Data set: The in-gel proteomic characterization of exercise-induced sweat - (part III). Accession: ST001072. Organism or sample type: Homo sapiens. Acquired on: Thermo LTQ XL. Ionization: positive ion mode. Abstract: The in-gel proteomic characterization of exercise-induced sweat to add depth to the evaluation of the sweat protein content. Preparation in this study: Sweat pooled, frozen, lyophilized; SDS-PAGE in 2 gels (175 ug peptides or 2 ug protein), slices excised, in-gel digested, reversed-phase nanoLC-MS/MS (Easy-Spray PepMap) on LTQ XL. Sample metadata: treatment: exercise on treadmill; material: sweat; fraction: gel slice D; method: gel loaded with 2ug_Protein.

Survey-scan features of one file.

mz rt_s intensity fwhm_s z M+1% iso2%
1220.779 2644 3.7e4 67 2 139 -
1621.694 2644 2.2e4 42 3 157 -
907.268 2644 1.6e4 50 - - -
1184.408 2644 1.2e4 58 - - -
926.981 2652 3.8e4 41 - - -
939.464 2652 3.4e4 25 - - -
1394.720 2652 3.3e4 62 - - -
1017.038 2652 2.3e4 103 - - -
933.147 2660 1.2e4 67 - - -
919.645 2677 4.0e4 62 3 135 -
1130.830 2677 3.4e4 30 - - -
758.414 2684 4.1e4 45 - - -
1177.584 2684 4.1e4 53 - - -
1201.679 2684 4.0e4 79 - - -
439.721 2684 3.9e4 87 - - -
710.837 2684 3.8e4 96 2 89 -
1106.081 2684 3.8e4 45 2 205 -
915.462 2684 3.8e4 45 - - -
961.497 2684 3.4e4 136 - - -
664.341 2684 3.3e4 53 - - -
972.479 2684 3.3e4 45 - - -
390.187 2684 3.3e4 104 - - -
589.294 2684 3.2e4 87 - - -
1291.629 2684 3.2e4 87 - - -
1000.033 2684 3.0e4 103 - - -
882.454 2684 2.8e4 70 - - -
919.814 2684 2.3e4 70 3 255 -
1066.086 2684 2.3e4 87 - - -
797.990 2684 2.2e4 55 - - -
496.263 2691 3.9e4 79 - - -
1001.750 2691 3.3e4 145 - - -
887.206 2691 2.9e4 104 - - -
1395.474 2691 2.9e4 78 2 134 -
1104.172 2691 2.9e4 96 - - -
967.524 2691 2.7e4 111 - - -
1220.948 2691 2.0e4 54 - - -
1167.108 2697 3.5e4 70 - - -
923.817 2697 2.5e4 87 3 138 -
1040.056 2697 2.0e4 70 - - -
923.647 2705 4.0e4 62 - - -
1396.718 2705 3.9e4 136 - - -
797.843 2705 3.6e4 70 - - -
1120.971 2705 3.6e4 87 - - -
1296.973 2705 3.3e4 45 - - -
795.989 2705 3.3e4 55 - - -
932.651 2705 3.1e4 62 - - -
1297.303 2714 3.5e4 104 - - -
1036.810 2714 3.1e4 87 - - -
931.984 2714 2.9e4 96 - - -
1172.365 2714 2.6e4 72 - - -
1217.528 2722 3.8e4 51 - - -
1111.178 2722 3.7e4 79 - - -
1107.971 2722 2.7e4 42 1 108 -
1118.577 2722 2.3e4 184 - - -
920.977 2722 1.9e4 50 - - -
1097.328 2730 4.0e4 103 - - -
1112.083 2730 3.7e4 128 - - -
915.278 2730 3.2e4 75 - - -
914.478 2730 3.1e4 42 - - -
973.480 2730 2.9e4 91 - - -
932.815 2730 2.7e4 75 - - -
918.137 2730 2.7e4 66 - - -
1397.218 2730 2.5e4 62 - - -
1031.550 2730 2.2e4 124 - - -
551.256 2730 2.1e4 216 - - -
955.489 2730 2.1e4 34 - - -
927.741 2730 1.9e4 58 - - -
926.316 2747 3.9e4 137 - - -
795.843 2747 3.5e4 87 - - -
766.399 2747 3.2e4 42 - - -
1260.603 2747 2.2e4 107 - - -
1356.664 2756 2.7e4 50 - - -
1356.860 2756 2.6e4 41 - - -
916.210 2764 3.9e4 82 - - -
1136.187 2764 2.8e4 65 - - -
929.149 2764 2.1e4 65 - - -
872.681 2764 2.1e4 65 - - -
1067.954 2773 3.9e4 65 - - -
934.138 2773 2.9e4 65 - - -
1044.145 2773 2.8e4 57 1 104 -
1037.743 2773 2.4e4 113 - - -
1119.377 2773 2.3e4 58 - - -
1123.567 2773 1.8e4 82 - - -
1201.370 2780 3.6e4 113 - - -
931.644 2780 2.6e4 48 1 65 -
1201.120 2780 2.0e4 180 2 161 -
1061.350 2780 1.6e4 97 - - -
919.809 2780 1.5e4 57 - - -
984.525 2788 4.0e4 41 - - -
984.724 2788 3.6e4 25 - - -
1136.387 2788 2.7e4 82 - - -
898.861 2788 2.3e4 74 - - -
1355.058 2788 2.2e4 82 - - -
1296.974 2788 2.2e4 66 - - -
1060.751 2797 3.7e4 57 - - -
915.079 2797 2.1e4 89 - - -
887.459 2797 2.0e4 147 - - -
1220.613 2797 1.3e4 163 - - -
1065.087 2805 1.7e4 114 - - -
870.461 2805 1.6e4 81 - - -
984.923 2805 1.6e4 58 - - -
933.974 2805 1.5e4 163 - - -
1000.530 2805 1.4e4 107 - - -
1337.503 2813 3.4e4 25 - - -
1118.176 2813 2.3e4 89 1 105 63
1337.671 2813 2.1e4 122 - - -
987.520 2813 1.4e4 73 - - -
1136.589 2813 1.3e4 64 - - -
923.815 2821 2.3e4 56 - - -
1065.355 2830 2.1e4 89 - - -
1036.809 2830 1.9e4 105 - - -
1032.052 2830 1.5e4 56 - - -
1588.749 2830 1.3e4 72 2 269 -
858.185 2838 1.6e4 88 - - -
932.816 2838 1.5e4 72 - - -
1026.539 2846 3.3e4 63 - - -
1061.548 2846 1.9e4 56 - - -
1103.973 2846 1.7e4 80 - - -
1095.566 2846 1.7e4 81 - - -
1045.565 2846 1.6e4 80 - - -
967.275 2846 1.5e4 123 - - -
1120.566 2853 3.7e4 114 - - -
1226.272 2853 3.2e4 39 - - -
914.678 2853 2.0e4 130 - - -
927.593 2853 1.9e4 105 - - -
1298.804 2853 1.9e4 47 - - -
1392.226 2853 1.8e4 40 - - -
943.490 2853 1.7e4 64 - - -
1118.782 2853 1.6e4 149 - - -
1291.628 2853 1.5e4 64 - - -
927.553 2853 1.4e4 72 - - -
920.708 2853 1.2e4 64 - - -
1120.972 2853 1.1e4 80 - - -
1215.616 2869 3.6e4 47 - - -
921.645 2869 2.2e4 163 - - -
937.288 2869 2.0e4 39 - - -
1167.610 2869 1.6e4 72 - - -
1345.066 2869 1.4e4 140 - - -
1437.409 2877 3.5e4 41 2 89 -
366.139 2877 3.4e4 57 - - -
1339.184 2877 2.9e4 49 - - -
1138.342 2877 2.6e4 130 - - -
1177.585 2877 2.2e4 163 - - -
1140.593 2877 1.9e4 72 - - -
1397.216 2877 1.6e4 72 - - -
934.090 2877 1.1e4 105 - - -
1357.059 2877 1.1e4 41 - - -
914.478 2885 2.5e4 41 - - -
1079.572 2885 2.4e4 41 - - -
814.435 2885 2.1e4 67 - - -
944.092 2885 1.8e4 89 - - -
880.441 2885 1.1e4 122 - - -
1209.940 2893 3.1e4 33 3 113 -
894.008 2893 1.5e4 74 - - -
1275.126 2893 1.3e4 68 - - -
1151.496 2902 2.8e4 42 - - -
932.652 2902 1.7e4 57 - - -
1118.180 2902 1.5e4 59 - - -
1390.226 2902 1.4e4 68 - - -
903.453 2902 1.0e4 51 - - -
1063.753 2910 2.1e4 102 - - -
809.934 2910 1.3e4 59 2 135 -
1069.067 2910 1.1e4 65 - - -
1097.577 2919 1.1e4 68 - - -
1011.519 2919 1.1e4 94 - - -
1117.774 2927 2.3e4 156 - - -
1118.381 2927 2.0e4 92 - - -
1221.266 2927 2.0e4 25 - - -
1216.524 2935 1.8e4 128 - - -
1001.000 2935 1.3e4 51 - - -
1046.752 2935 1.3e4 135 - - -
769.425 2935 9.0e3 51 - - -
371.315 2935 8.6e3 611 - - -
947.490 2944 1.8e4 77 - - -
445.119 2944 1.7e4 676 - - -
1231.613 2944 1.0e4 34 - - -
1061.347 2944 8.9e3 68 - - -
932.980 2944 8.4e3 76 - - -
961.457 2944 7.0e3 119 - - -
830.765 2944 6.9e3 59 - - -
936.185 2952 3.4e4 26 3 159 -
1337.336 2952 9.8e3 127 - - -
916.961 2952 8.8e3 127 - - -
1045.344 2952 8.1e3 86 - - -
503.106 2961 1.6e4 741 - - -
1217.529 2961 9.9e3 52 - - -
1210.944 2961 9.7e3 69 - - -
964.262 2961 9.7e3 102 - - -
840.077 2961 9.0e3 51 - - -
1337.164 2961 8.9e3 60 - - -
1009.011 2969 1.5e4 43 - - -
1047.749 2969 1.3e4 136 - - -
1119.180 2969 9.5e3 86 - - -
920.460 2978 1.1e4 76 - - -
1180.525 2987 3.7e4 26 - - -
1135.987 2987 1.7e4 127 - - -
1116.977 2987 1.2e4 60 - - -
1362.667 2987 1.1e4 86 - - -
1136.385 2987 1.0e4 69 - - -
950.452 2987 8.0e3 145 2 109 -
1201.122 2987 6.6e3 43 - - -
730.061 2996 2.0e4 35 - - -
814.686 2996 1.2e4 76 - - -
1128.072 2996 1.1e4 34 - - -
961.860 2996 1.0e4 68 - - -
987.273 2996 8.4e3 43 - - -
1050.954 2996 8.0e3 84 - - -
1079.005 2996 7.2e3 76 - - -
1209.941 3004 1.3e4 68 - - -
1362.834 3004 1.2e4 76 - - -
1047.951 3013 6.9e3 34 - - -
1033.514 3021 2.0e4 42 - - -
1215.607 3021 7.8e3 33 - - -
1117.177 3021 7.5e3 50 - - -
1025.193 3021 5.5e3 76 - - -
916.209 3030 2.0e4 50 2 76 -
1079.571 3030 7.6e3 101 1 78 -
966.483 3030 4.5e3 108 - - -
1055.534 3030 4.4e3 116 - - -
922.807 3037 2.2e4 41 - - -
923.472 3037 1.2e4 59 - - -
1211.939 3037 1.0e4 24 - - -
416.035 3037 5.4e3 476 - - -
373.080 3037 5.4e3 224 - - -
840.409 3037 5.0e3 84 - - -
1019.185 3046 3.7e4 25 3 184 -
1020.527 3046 2.1e4 25 - - -
1232.644 3046 1.9e4 33 - - -
912.965 3046 1.8e4 25 - - -
1528.280 3046 1.4e4 25 2 138 -
1025.533 3046 4.4e3 84 - - -
1217.530 3054 7.5e3 67 - - -
987.876 3054 5.5e3 363 - - -
356.068 3063 1.5e4 684 - - -
909.708 3063 4.5e3 42 - - -
979.169 3071 2.2e4 26 - - -
415.036 3071 1.6e4 700 - - -
1376.023 3071 1.1e4 75 - - -
1346.811 3071 8.8e3 43 - - -
1375.624 3071 8.2e3 52 - - -
1338.004 3071 7.5e3 68 - - -
1683.014 3071 6.8e3 67 - - -
1719.276 3071 6.8e3 43 - - -
407.165 3071 6.5e3 76 - - -
1693.767 3071 3.5e3 34 - - -
1042.146 3080 4.8e3 59 - - -
519.138 3080 4.7e3 442 - - -
417.033 3080 4.1e3 141 - - -
1354.416 3089 6.0e3 58 - - -
1346.610 3097 8.5e3 43 - - -
1376.422 3097 4.5e3 67 - - -
371.101 3105 1.6e4 733 - - -
1064.033 3105 1.1e4 32 - - -
1042.211 3105 8.8e3 24 3 143 -
360.027 3105 8.2e3 481 - - -
1682.758 3105 6.0e3 101 - - -
1043.215 3105 5.7e3 49 - - -
951.201 3105 3.9e3 140 - - -
1115.201 3114 1.0e4 66 - - -
916.711 3114 3.7e3 66 - - -
953.954 3114 2.8e3 92 - - -
742.730 3129 3.5e4 25 3 120 -
1114.091 3129 5.1e3 42 - - -
1167.099 3129 3.4e3 74 - - -
984.870 3137 6.1e3 58 - - -
446.119 3137 5.0e3 364 - - -
1312.373 3146 3.7e4 34 - - -
1639.212 3146 3.1e4 34 2 156 -
1312.573 3146 2.4e4 26 - - -
1311.571 3146 1.8e4 34 - - -
1221.033 3146 5.1e3 123 - - -
912.463 3146 4.9e3 59 - - -
658.238 3146 4.6e3 158 - - -
1275.336 3154 7.3e3 58 - - -
1116.381 3163 4.7e3 100 - - -
964.863 3163 3.7e3 175 - - -
690.637 3171 5.7e3 33 - - -
372.100 3171 4.5e3 409 - - -
789.427 3180 2.2e4 33 3 130 -
987.474 3180 7.7e3 218 - - -
984.470 3180 4.3e3 49 - - -
1390.727 3188 3.2e3 109 - - -
1638.238 3196 1.6e4 24 2 127 -
1638.486 3196 1.3e4 24 2 136 -
1166.598 3196 5.8e3 65 - - -
924.482 3196 5.2e3 32 - - -
432.884 3196 4.4e3 425 - - -
369.121 3196 4.0e3 191 - - -
400.984 3196 2.5e3 74 - - -
929.983 3204 9.2e3 75 - - -
1256.289 3212 2.3e4 24 3 220 -
985.841 3220 2.0e4 25 - - -
1037.311 3220 4.8e3 165 - - -
987.274 3220 3.9e3 125 - - -
1143.595 3220 3.4e3 51 - - -
1299.803 3220 2.7e3 134 - - -
985.072 3228 5.9e3 68 - - -
1166.974 3228 4.8e3 66 - - -
950.197 3228 3.9e3 42 - - -
1203.599 3228 3.1e3 69 - - -
1351.355 3237 1.7e4 26 - - -
1802.140 3237 8.2e3 35 - - -
418.994 3237 4.7e3 434 - - -
962.060 3237 3.8e3 60 - - -
1199.350 3246 1.4e4 35 2 104 -
1199.101 3246 8.4e3 60 2 105 -
431.084 3246 6.7e3 492 - - -
1203.843 3246 3.3e3 75 - - -
1195.345 3254 1.6e4 35 - - -
1528.398 3254 1.4e4 26 - - -
1528.729 3254 1.2e4 26 - - -
1146.547 3254 1.2e4 26 2 74 -
1594.461 3254 9.4e3 43 - - -
1594.126 3254 9.4e3 35 - - -
1146.300 3254 8.5e3 26 2 132 -
1594.793 3254 6.8e3 51 - - -
1037.088 3254 6.0e3 158 - - -
1201.096 3254 4.0e3 35 2 176 -
925.817 3263 3.5e3 167 - - -
489.054 3272 4.6e3 521 - - -
1145.305 3280 6.3e3 108 - - -
1113.978 3280 5.0e3 74 - - -
1306.306 3280 3.7e3 69 2 99 -
1166.726 3288 8.3e3 91 - - -
1116.178 3288 6.5e3 140 - - -
1037.424 3288 5.8e3 165 - - -
1167.226 3288 4.1e3 91 - - -
1109.872 3296 1.4e4 32 - - -
1110.206 3296 1.0e4 48 - - -
430.887 3296 5.3e3 451 - - -
1166.603 3296 5.0e3 32 - - -
447.116 3296 4.3e3 238 - - -
1147.801 3296 2.8e3 65 - - -
578.124 3296 2.6e3 48 - - -
1037.198 3304 8.4e3 143 - - -
1221.033 3304 6.0e3 57 - - -
988.074 3304 3.7e3 134 - - -
1516.741 3311 1.5e4 25 - - -
924.982 3311 7.5e3 138 - - -
1517.071 3311 6.6e3 50 - - -
1142.551 3311 5.9e3 40 - - -
1166.831 3320 2.9e4 33 - - -
1166.580 3320 2.0e4 25 2 120 -
1555.106 3320 7.8e3 51 3 152 -
964.061 3328 5.3e3 74 - - -
1145.054 3328 4.5e3 99 - - -
984.874 3328 3.3e3 50 - - -
400.984 3328 2.5e3 66 - - -
1112.381 3337 3.1e3 91 - - -
1384.373 3345 1.8e4 26 2 90 -
1384.122 3345 1.4e4 26 2 147 -
1352.860 3345 1.0e4 57 - - -
435.235 3363 5.9e3 31 - - -
901.865 3363 3.7e3 81 - - -
927.151 3370 6.1e3 81 - - -
1116.379 3370 3.5e3 109 - - -
393.297 3377 3.9e3 326 - - -
1113.780 3385 6.9e3 103 - - -
505.103 3385 4.1e3 391 - - -
1106.538 3393 4.3e3 72 - - -
961.861 3401 3.9e3 183 - - -
357.066 3410 1.1e4 587 - - -
504.106 3410 7.0e3 373 - - -
1180.417 3423 2.0e3 40 - - -
430.087 3426 9.4e3 579 - - -
996.495 3426 8.0e3 32 - - -
1797.475 3426 5.3e3 33 - - -
417.033 3426 3.2e3 143 - - -
483.933 3426 2.7e3 29 - - -
1140.803 3433 3.9e3 41 - - -
1053.815 3433 3.3e3 31 - - -
1111.087 3433 2.1e3 37 - - -
369.121 3440 3.9e3 151 - - -
578.126 3447 3.1e3 95 - - -
1105.539 3463 2.2e4 25 - - -
1307.058 3463 9.5e3 70 - - -
1295.313 3463 6.3e3 63 - - -
1294.977 3463 6.1e3 58 - - -
1216.275 3472 1.4e4 42 - - -
1221.034 3472 1.0e4 48 - - -
987.474 3472 7.8e3 70 - - -
1303.308 3472 7.7e3 63 - - -
950.201 3472 7.6e3 56 - - -
1115.978 3472 6.2e3 63 - - -
1306.806 3472 6.1e3 56 - - -
760.966 3472 6.1e3 56 - - -
1345.583 3472 5.9e3 50 - - -
1216.776 3480 3.8e4 50 2 85 -
1298.551 3480 3.7e4 50 2 108 -
1299.303 3480 3.6e4 42 1 30 -
1216.525 3480 3.5e4 58 2 135 -
1112.778 3480 2.9e4 26 - - -
1306.305 3480 2.8e4 34 - - -
1306.555 3480 2.5e4 34 - - -
1113.180 3480 2.4e4 26 - - -
950.700 3480 2.1e4 42 - - -
1113.379 3480 2.0e4 42 - - -
950.448 3480 1.9e4 42 2 105 -
1113.580 3480 1.7e4 50 - - -
1298.300 3480 1.4e4 42 - - -
